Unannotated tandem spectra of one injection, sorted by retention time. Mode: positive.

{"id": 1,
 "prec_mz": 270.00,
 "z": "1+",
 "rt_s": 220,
 "mass": [252.196, 79.055, 145.099, 81.069, 55.052, 67.053, 91.056, 119.084, 117.071, 107.086, 69.069, 129.071, 133.101, 83.087, 95.085, 110.101, 105.067, 93.069, 157.100, 234.187, 159.116, 71.050, 131.085, 143.087, 70.068, 115.053, 137.092, 173.135, 94.065, 161.136, 83.048, 55.030, 177.132, 95.050, 156.091, 56.051],
 "I": [999, 886, 777, 770, 764, 712, 687, 599, 547, 543, 526, 472, 465, 464, 408, 388, 371, 367, 333, 331, 321, 317, 284, 252, 241, 203, 192, 188, 185, 183, 180, 179, 177, 176, 173, 161]}

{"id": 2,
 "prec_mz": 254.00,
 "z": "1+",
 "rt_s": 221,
 "mass": [79.055, 67.055, 93.071, 91.056, 95.087, 105.070, 81.071, 133.104, 107.086, 119.087, 178.162, 131.087, 55.056, 212.164, 70.066, 121.102, 218.191, 135.114, 69.073, 117.071, 43.056, 159.116, 145.100, 61.032, 77.039, 87.042, 236.202, 147.120, 69.037, 109.103, 83.089, 160.119, 111.082, 194.157, 97.068, 130.072],
 "I": [999, 953, 870, 824, 581, 538, 521, 510, 368, 311, 302, 301, 290, 289, 282, 263, 245, 220, 179, 177, 158, 151, 124, 114, 107, 106, 106, 92, 91, 86, 81, 79, 77, 74, 74, 73]}

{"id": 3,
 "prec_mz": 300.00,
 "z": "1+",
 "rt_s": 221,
 "mass": [182.129, 280.232, 81.073, 294.288, 128.080, 220.176, 144.108, 107.967, 296.292, 109.076, 197.169, 276.260, 282.244, 109.099, 284.219, 67.055, 295.275, 95.090, 123.122, 263.215, 59.053, 260.207, 258.129, 176.045, 131.084, 292.775, 244.128, 294.369, 294.205, 109.149, 280.702, 294.800],
 "I": [999, 639, 606, 451, 362, 359, 351, 339, 286, 285, 266, 231, 223, 200, 197, 160, 145, 144, 140, 140, 133, 114, 114, 106, 98, 85, 83, 64, 63, 52, 51, 44]}

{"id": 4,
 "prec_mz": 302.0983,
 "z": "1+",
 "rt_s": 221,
 "mass": [284.249, 224.199, 96.090, 57.033, 266.250, 98.098, 196.205, 95.081, 57.072, 99.074, 210.230, 107.086, 285.700, 67.058, 119.090, 231.214, 70.066, 91.055, 80.046, 77.035, 81.068, 285.820, 285.748],
 "I": [999, 508, 494, 448, 407, 343, 331, 278, 263, 179, 178, 157, 142, 127, 109, 81, 72, 70, 58, 50, 50, 48, 43]}

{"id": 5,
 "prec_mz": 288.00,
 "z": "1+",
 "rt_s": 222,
 "mass": [70.073, 55.057, 83.082, 110.103, 269.273, 95.083, 67.057, 82.076, 72.084, 270.244, 109.092, 81.072, 98.096, 69.069, 96.089, 106.071, 250.247, 57.072, 57.032, 93.069, 44.052, 66.043, 225.242, 68.059, 158.046, 71.048, 98.065, 271.908, 81.098, 69.092, 251.253, 210.203, 93.098, 158.090, 107.089, 66.078],
 "I": [999, 796, 765, 756, 755, 690, 569, 515, 429, 425, 402, 324, 298, 282, 281, 265, 262, 219, 217, 217, 197, 151, 116, 105, 102, 90, 86, 77, 75, 72, 71, 69, 63, 57, 56, 34]}

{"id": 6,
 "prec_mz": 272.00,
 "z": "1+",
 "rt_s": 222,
 "mass": [81.074, 152.104, 67.052, 116.060, 55.055, 253.213, 134.102, 93.073, 145.102, 57.069, 137.090, 98.095, 109.095, 236.196, 217.177, 68.055, 133.101, 205.187, 100.112, 95.048, 98.121, 113.100, 116.139, 93.114, 124.119, 109.126, 253.263, 110.018],
 "I": [999, 640, 617, 611, 530, 445, 394, 315, 273, 272, 266, 260, 254, 244, 243, 230, 206, 201, 147, 133, 112, 68, 67, 59, 56, 56, 52, 51]}

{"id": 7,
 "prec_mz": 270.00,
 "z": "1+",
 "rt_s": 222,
 "mass": [133.103, 91.055, 81.071, 131.087, 79.057, 95.085, 105.072, 252.199, 95.049, 119.083, 143.086, 121.103, 145.101, 67.057, 93.072, 55.055, 129.073, 70.070, 115.057, 117.071, 81.033, 87.046, 234.190, 147.080, 216.179, 141.072, 41.039, 113.059, 122.092, 43.019, 103.052, 146.106, 77.043, 83.087, 171.115, 84.087],
 "I": [999, 881, 848, 826, 694, 679, 566, 550, 504, 441, 431, 419, 412, 352, 337, 311, 311, 308, 281, 261, 254, 250, 240, 219, 216, 200, 193, 167, 163, 163, 162, 161, 161, 155, 155, 155]}

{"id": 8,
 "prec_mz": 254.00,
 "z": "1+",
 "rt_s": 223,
 "mass": [79.056, 93.070, 67.055, 91.055, 81.071, 133.102, 107.087, 119.085, 95.087, 121.101, 55.056, 117.069, 105.070, 131.087, 159.121, 61.028, 135.114, 83.051, 77.038, 109.102, 70.065, 212.168, 145.103, 178.160, 69.073, 147.116, 71.050, 236.206, 57.037, 83.085, 101.058, 194.154, 161.141, 173.140, 55.021, 130.077],
 "I": [999, 868, 847, 841, 699, 559, 475, 450, 413, 374, 313, 302, 299, 279, 237, 222, 180, 179, 168, 153, 144, 120, 110, 102, 98, 89, 79, 65, 62, 60, 58, 57, 56, 54, 54, 50]}

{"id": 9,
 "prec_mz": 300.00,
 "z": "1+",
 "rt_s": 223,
 "mass": [282.245, 280.231, 182.130, 281.229, 129.092, 176.062, 264.240, 97.100, 168.141, 69.067, 295.280, 109.074, 143.048, 189.159, 67.055, 246.181, 249.203, 62.057, 96.091, 250.216, 57.067, 295.198, 282.332, 121.101, 97.069, 169.137, 158.966, 296.252, 121.071, 206.160, 294.280, 43.017, 279.174, 270.207, 98.101, 272.094],
 "I": [999, 930, 521, 498, 351, 331, 294, 286, 281, 275, 262, 252, 225, 222, 206, 204, 192, 186, 177, 170, 165, 160, 158, 149, 125, 117, 110, 106, 105, 101, 94, 84, 80, 77, 77, 77]}

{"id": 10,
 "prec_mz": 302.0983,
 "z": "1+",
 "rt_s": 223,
 "mass": [284.255, 258.221, 137.129, 266.261, 210.015, 226.213, 210.881, 285.848, 59.966],
 "I": [999, 334, 220, 95, 74, 54, 53, 51, 40]}

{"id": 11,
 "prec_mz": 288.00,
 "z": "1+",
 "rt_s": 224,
 "mass": [55.055, 81.071, 269.268, 82.069, 109.100, 270.251, 124.095, 70.074, 67.054, 135.113, 251.265, 80.059, 83.044, 107.092, 95.089, 121.093, 84.088, 57.037, 71.050, 83.091, 242.163, 134.103, 69.067, 252.019, 148.069],
 "I": [999, 720, 683, 412, 357, 336, 325, 302, 286, 250, 210, 204, 186, 171, 160, 147, 145, 136, 129, 98, 80, 78, 67, 66, 65]}

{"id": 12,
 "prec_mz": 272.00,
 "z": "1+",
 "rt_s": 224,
 "mass": [79.053, 69.071, 61.026, 131.088, 91.054, 67.050, 95.088, 226.210, 122.102, 96.078, 81.067, 147.118, 253.206, 157.098, 85.025, 118.081, 95.113, 80.060, 159.118, 140.117, 82.931, 67.100, 96.125, 81.102, 109.098, 109.125],
 "I": [999, 754, 601, 598, 591, 573, 463, 395, 383, 341, 326, 292, 221, 197, 192, 154, 140, 116, 112, 106, 104, 70, 70, 67, 57, 50]}

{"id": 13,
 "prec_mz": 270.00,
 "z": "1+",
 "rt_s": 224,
 "mass": [81.072, 133.100, 252.197, 79.054, 105.070, 119.087, 157.104, 70.068, 143.082, 93.070, 107.091, 145.102, 144.097, 135.119, 83.053, 131.080, 110.103, 68.050, 61.026, 109.064, 67.058, 44.053, 96.079, 129.074, 95.084, 109.098, 83.085, 173.135, 234.185, 135.081, 135.007, 94.068, 127.054, 117.070, 206.160, 97.059],
 "I": [999, 954, 832, 774, 772, 741, 634, 593, 487, 430, 425, 349, 341, 337, 312, 303, 301, 296, 294, 285, 280, 276, 268, 255, 254, 251, 245, 239, 237, 202, 182, 175, 169, 162, 158, 147]}

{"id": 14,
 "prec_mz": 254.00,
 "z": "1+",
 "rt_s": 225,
 "mass": [67.056, 93.072, 91.056, 79.057, 95.086, 81.072, 121.103, 105.071, 55.056, 133.103, 107.085, 119.085, 131.088, 212.165, 135.118, 117.071, 159.119, 178.161, 69.072, 145.099, 109.100, 147.118, 70.066, 57.035, 194.153, 61.029, 82.065, 69.034, 97.065, 101.060, 77.042, 97.102, 161.131, 144.092, 86.063, 87.042],
 "I": [999, 964, 859, 758, 687, 537, 416, 408, 266, 248, 246, 242, 240, 239, 201, 196, 177, 155, 154, 149, 145, 144, 125, 109, 102, 101, 90, 70, 68, 65, 64, 60, 54, 53, 51, 49]}

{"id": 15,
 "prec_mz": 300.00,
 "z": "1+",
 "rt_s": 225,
 "mass": [280.227, 282.244, 182.125, 281.237, 133.105, 109.077, 168.139, 296.280, 81.074, 98.101, 93.070, 110.081, 153.147, 283.135, 278.194, 193.129, 152.146, 171.121, 95.091, 237.187, 112.112, 278.290, 268.278, 182.207, 121.094, 62.056, 55.054, 282.328, 281.093, 262.217, 284.050, 177.059, 282.116, 176.032, 283.254, 252.066],
 "I": [999, 317, 303, 151, 116, 108, 107, 104, 98, 77, 74, 71, 68, 64, 62, 59, 57, 55, 55, 54, 53, 49, 49, 43, 40, 38, 38, 35, 32, 28, 27, 27, 27, 26, 24, 22]}

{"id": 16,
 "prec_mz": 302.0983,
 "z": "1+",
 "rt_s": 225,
 "mass": [107.091, 284.248, 83.084, 284.968],
 "I": [999, 913, 820, 179]}

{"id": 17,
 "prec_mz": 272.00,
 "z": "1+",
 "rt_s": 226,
 "mass": [254.210, 81.069, 69.072, 109.105, 124.114, 139.075, 55.052, 69.028, 142.067, 135.117, 108.086, 79.055, 71.053, 236.203, 254.278, 105.074, 69.044, 130.074, 253.183, 226.213, 123.120, 81.113, 142.130, 254.321],
 "I": [999, 434, 430, 356, 336, 325, 304, 280, 240, 232, 183, 179, 154, 150, 96, 90, 75, 74, 64, 52, 49, 46, 43, 40]}

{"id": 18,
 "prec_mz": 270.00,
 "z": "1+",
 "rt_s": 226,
 "mass": [91.060, 93.071, 252.196, 79.054, 131.090, 234.186, 55.054, 107.083, 110.099, 171.116, 159.122, 199.144, 67.056, 113.061, 109.059, 81.069, 87.048, 237.075, 77.041, 130.083, 157.101, 44.052, 161.128, 119.089, 69.069, 105.066, 149.106, 129.075, 84.082, 109.098, 115.053, 143.080, 95.052, 123.024, 116.111, 118.073],
 "I": [999, 885, 878, 632, 585, 559, 557, 552, 538, 517, 503, 500, 478, 460, 459, 445, 436, 378, 367, 362, 331, 328, 326, 309, 298, 274, 260, 253, 250, 244, 233, 219, 216, 212, 202, 201]}

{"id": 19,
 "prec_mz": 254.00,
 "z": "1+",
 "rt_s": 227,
 "mass": [93.071, 79.055, 91.056, 119.086, 67.056, 95.086, 81.072, 121.101, 107.085, 133.102, 105.071, 55.056, 135.117, 131.087, 69.071, 212.163, 159.118, 117.068, 87.048, 145.101, 109.104, 61.026, 70.070, 43.021, 96.088, 175.148, 178.159, 147.115, 161.133, 68.056, 56.051, 43.055, 77.042, 41.040, 69.034, 71.051],
 "I": [999, 881, 639, 620, 553, 466, 429, 379, 372, 364, 342, 274, 194, 190, 141, 134, 130, 125, 121, 120, 114, 101, 92, 86, 69, 69, 65, 65, 63, 62, 61, 60, 58, 58, 55, 54]}

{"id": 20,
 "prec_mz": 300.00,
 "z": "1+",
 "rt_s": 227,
 "mass": [280.229, 282.244, 182.128, 168.141, 283.242, 112.115, 281.222, 83.088, 294.220, 110.076, 121.107, 82.068, 256.189, 79.052, 295.269, 84.082, 71.053, 99.055, 159.117, 152.147, 212.200, 255.206, 226.178, 81.074, 111.121, 109.076, 170.172, 297.892, 95.089, 236.194, 280.810, 276.190, 294.265, 296.224, 140.107, 56.051],
 "I": [999, 744, 552, 269, 244, 230, 211, 159, 151, 150, 140, 121, 97, 93, 92, 88, 83, 82, 81, 81, 73, 67, 66, 63, 62, 59, 59, 57, 55, 53, 53, 50, 50, 47, 45, 41]}

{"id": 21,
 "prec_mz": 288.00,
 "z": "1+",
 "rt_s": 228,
 "mass": [79.057, 98.104, 82.072, 55.056, 44.051, 69.073, 269.253, 109.101, 112.116, 81.071, 58.068, 99.100, 91.057, 45.037, 227.213, 69.893, 133.100, 242.165, 95.077, 111.046, 62.061, 109.148],
 "I": [999, 761, 629, 573, 559, 556, 418, 385, 365, 329, 293, 254, 227, 185, 127, 111, 102, 87, 72, 53, 48, 44]}

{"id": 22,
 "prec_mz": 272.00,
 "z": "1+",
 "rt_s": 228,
 "mass": [43.020, 95.082, 68.060, 67.057, 107.084, 85.101, 143.115, 106.076, 253.200, 226.220, 146.124, 235.192, 134.096, 121.103, 210.224, 69.070, 226.932],
 "I": [999, 866, 864, 603, 565, 399, 374, 329, 325, 307, 303, 292, 248, 245, 169, 137, 82]}

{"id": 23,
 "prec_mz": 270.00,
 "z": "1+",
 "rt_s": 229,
 "mass": [93.074, 81.068, 234.181, 91.054, 131.087, 69.068, 145.100, 96.087, 119.083, 141.071, 55.056, 117.070, 147.114, 95.086, 173.126, 44.049, 162.137, 161.138, 104.069, 79.053, 165.131, 155.085, 133.094, 105.072, 224.198, 99.078, 95.050, 216.175, 88.024, 192.137, 65.041, 107.086, 134.102, 251.226, 254.081, 103.056],
 "I": [999, 628, 589, 549, 507, 410, 377, 365, 358, 321, 309, 308, 306, 288, 285, 283, 278, 277, 274, 273, 214, 209, 202, 195, 193, 185, 161, 159, 152, 143, 133, 126, 122, 120, 110, 109]}

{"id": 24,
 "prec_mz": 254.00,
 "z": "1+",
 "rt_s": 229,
 "mass": [95.086, 67.055, 81.072, 93.072, 121.102, 91.054, 105.071, 79.055, 119.085, 131.086, 55.057, 212.167, 117.070, 107.085, 135.120, 41.040, 109.100, 133.103, 145.103, 56.050, 61.032, 70.066, 69.036, 148.109, 178.160, 236.198, 84.080, 108.085, 69.068, 157.095, 151.106, 83.048, 87.042, 123.105, 99.082, 97.067],
 "I": [999, 930, 915, 814, 791, 637, 573, 531, 514, 469, 465, 459, 445, 411, 275, 269, 260, 246, 194, 192, 185, 159, 157, 146, 139, 131, 104, 103, 102, 101, 101, 97, 97, 90, 88, 86]}

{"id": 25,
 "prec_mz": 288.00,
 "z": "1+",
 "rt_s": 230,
 "mass": [81.072, 269.252, 68.056, 105.052, 83.085, 96.088, 140.065, 140.099, 68.094, 152.993],
 "I": [999, 460, 387, 384, 383, 371, 366, 143, 87, 55]}

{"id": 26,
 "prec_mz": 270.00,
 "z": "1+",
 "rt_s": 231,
 "mass": [82.074, 81.069, 121.101, 79.056, 57.074, 113.063, 105.069, 126.127, 118.077, 96.088, 252.189, 107.084, 131.087, 157.102, 146.102, 67.055, 70.011, 225.992, 225.204, 108.083, 117.071, 251.214, 95.084, 226.172, 69.069, 154.161, 67.069, 224.844, 41.038, 210.166, 131.119],
 "I": [999, 729, 726, 561, 554, 427, 403, 402, 302, 296, 267, 259, 240, 202, 202, 168, 160, 160, 157, 128, 128, 122, 116, 115, 114, 100, 97, 81, 78, 64, 59]}

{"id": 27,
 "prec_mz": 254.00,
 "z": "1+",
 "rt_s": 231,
 "mass": [93.071, 81.071, 95.086, 79.054, 119.082, 91.056, 131.086, 107.086, 67.056, 105.071, 121.102, 133.106, 43.019, 77.040, 70.065, 159.121, 135.118, 145.098, 212.169, 84.081, 117.074, 114.093, 61.026, 83.054, 66.048, 55.055, 149.097, 55.022, 109.101, 138.131, 196.163, 133.155, 198.132, 56.049, 111.081, 178.158],
 "I": [999, 896, 859, 786, 610, 549, 548, 511, 476, 471, 394, 384, 379, 339, 260, 211, 189, 185, 181, 181, 163, 161, 143, 142, 140, 125, 116, 116, 104, 103, 100, 84, 84, 83, 83, 79]}

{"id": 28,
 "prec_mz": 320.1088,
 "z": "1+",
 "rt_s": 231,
 "mass": [228.199, 91.052, 91.876, 173.857, 91.106],
 "I": [999, 906, 206, 131, 125]}

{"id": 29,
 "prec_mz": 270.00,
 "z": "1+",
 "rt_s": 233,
 "mass": [91.059, 119.089, 252.198, 81.070, 145.099, 105.072, 234.179, 93.074, 224.203, 55.057, 147.126, 192.177, 67.055, 83.086, 135.117, 77.036, 224.255, 224.786, 99.100, 145.155, 43.051],
 "I": [999, 776, 651, 634, 517, 499, 481, 389, 381, 360, 245, 179, 166, 159, 156, 102, 92, 83, 81, 81, 65]}

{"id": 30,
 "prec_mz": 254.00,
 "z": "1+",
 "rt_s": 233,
 "mass": [93.072, 79.055, 95.083, 107.085, 67.057, 81.066, 91.056, 119.085, 131.085, 55.055, 117.070, 84.082, 212.164, 121.104, 92.057, 87.042, 56.053, 105.076, 133.105, 159.118, 43.054, 184.138, 70.070, 135.112, 109.100, 82.070, 84.047, 147.116, 98.093, 178.156, 194.159, 171.125, 198.157, 180.188, 68.047, 65.036],
 "I": [999, 983, 588, 557, 515, 471, 364, 315, 271, 265, 252, 249, 235, 231, 230, 229, 225, 223, 198, 194, 169, 164, 163, 152, 144, 138, 128, 120, 98, 97, 89, 88, 85, 81, 79, 70]}

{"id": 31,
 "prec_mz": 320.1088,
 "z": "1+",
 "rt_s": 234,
 "mass": [91.057, 212.236, 121.102, 58.064, 228.978, 260.207, 252.192, 58.087, 230.047, 59.075, 223.888, 143.936, 291.329],
 "I": [999, 677, 589, 325, 247, 238, 205, 145, 128, 102, 87, 76, 75]}

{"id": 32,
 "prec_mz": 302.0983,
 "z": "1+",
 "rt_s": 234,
 "mass": [256.225, 211.769, 257.228, 210.168, 284.253, 266.256, 284.169, 248.947, 146.158],
 "I": [999, 605, 459, 420, 395, 383, 358, 288, 259]}

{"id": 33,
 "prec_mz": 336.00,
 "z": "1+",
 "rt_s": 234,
 "mass": [91.056, 45.031, 58.066, 72.077, 244.222, 300.222, 244.830, 300.269],
 "I": [999, 407, 375, 291, 144, 129, 54, 49]}

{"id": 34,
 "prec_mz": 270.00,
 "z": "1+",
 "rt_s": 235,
 "mass": [91.056, 55.053, 86.096, 86.065, 109.105, 93.074, 150.126, 147.113, 110.099, 69.068, 179.140, 117.062, 98.092, 225.212, 224.196, 85.066, 87.045, 147.179, 57.070, 91.123, 87.072, 252.240],
 "I": [999, 718, 708, 578, 524, 504, 401, 389, 388, 209, 209, 194, 193, 171, 121, 109, 100, 75, 64, 57, 55, 52]}

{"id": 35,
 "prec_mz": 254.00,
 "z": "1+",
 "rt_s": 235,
 "mass": [93.068, 67.055, 95.086, 91.055, 119.085, 81.069, 236.203, 79.056, 117.070, 70.069, 123.118, 44.051, 84.082, 133.106, 43.020, 136.113, 107.089, 208.165, 180.146, 145.099, 100.064, 121.107, 194.192, 68.053, 77.038, 123.151, 222.165, 135.855, 224.152, 87.042, 69.067, 212.171, 109.097, 136.154, 96.079, 250.860],
 "I": [999, 883, 771, 629, 521, 439, 413, 410, 382, 354, 344, 337, 321, 316, 312, 240, 223, 191, 186, 186, 179, 164, 125, 122, 102, 98, 96, 73, 72, 69, 65, 59, 53, 50, 50, 48]}

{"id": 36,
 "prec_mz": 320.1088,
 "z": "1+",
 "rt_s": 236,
 "mass": [91.053, 91.085, 228.199, 45.986, 227.238, 58.065, 45.074, 157.826],
 "I": [999, 470, 231, 104, 97, 93, 93, 79]}

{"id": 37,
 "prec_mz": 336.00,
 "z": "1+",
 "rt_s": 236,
 "mass": [91.055, 58.067, 244.238, 77.041, 65.038, 148.111, 105.075, 226.199, 55.054, 107.083, 95.085, 42.034, 276.206, 57.067],
 "I": [999, 330, 223, 136, 95, 89, 87, 85, 62, 56, 52, 46, 42, 35]}

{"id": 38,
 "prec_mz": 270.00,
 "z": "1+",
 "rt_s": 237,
 "mass": [58.067, 224.202, 81.070, 225.201, 55.053, 252.195, 97.066, 128.072, 79.054, 121.100, 145.103, 209.118, 196.171, 107.083, 237.079, 97.101, 85.064, 152.101, 252.239, 59.005, 58.031, 128.121, 238.738, 252.140, 224.276],
 "I": [999, 988, 795, 768, 543, 450, 332, 329, 239, 226, 221, 203, 162, 158, 140, 137, 125, 86, 79, 75, 72, 63, 61, 60, 55]}

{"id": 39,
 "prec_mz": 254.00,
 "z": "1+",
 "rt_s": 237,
 "mass": [81.072, 93.073, 133.100, 84.084, 79.055, 105.069, 69.067, 107.084, 115.061, 55.054, 121.102, 67.056, 69.031, 140.095, 77.043, 117.067, 104.063, 212.155, 164.094, 56.048, 119.082, 222.069, 108.077, 68.051, 236.204, 136.113, 93.117, 162.131, 95.122, 105.137, 77.087, 224.204, 121.161],
 "I": [999, 632, 423, 418, 415, 378, 371, 329, 328, 316, 293, 279, 196, 190, 188, 180, 138, 137, 123, 122, 113, 99, 96, 92, 74, 62, 60, 45, 40, 35, 34, 32, 31]}

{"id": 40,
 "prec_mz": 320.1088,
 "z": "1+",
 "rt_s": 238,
 "mass": [91.057, 83.085, 58.069, 228.213, 212.234, 147.127],
 "I": [999, 161, 159, 144, 123, 40]}

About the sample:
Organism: Colostethus imbricolus
Mass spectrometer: 6520 Quadrupole Time-of-Flight LC/MS
Sample: material: skin; method: 20 min gradient
Data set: Colostethus imbricolus - SBCN column
Keywords: TTX, Dendrobatoidea, Poison frogs, Alkaloids
Accession: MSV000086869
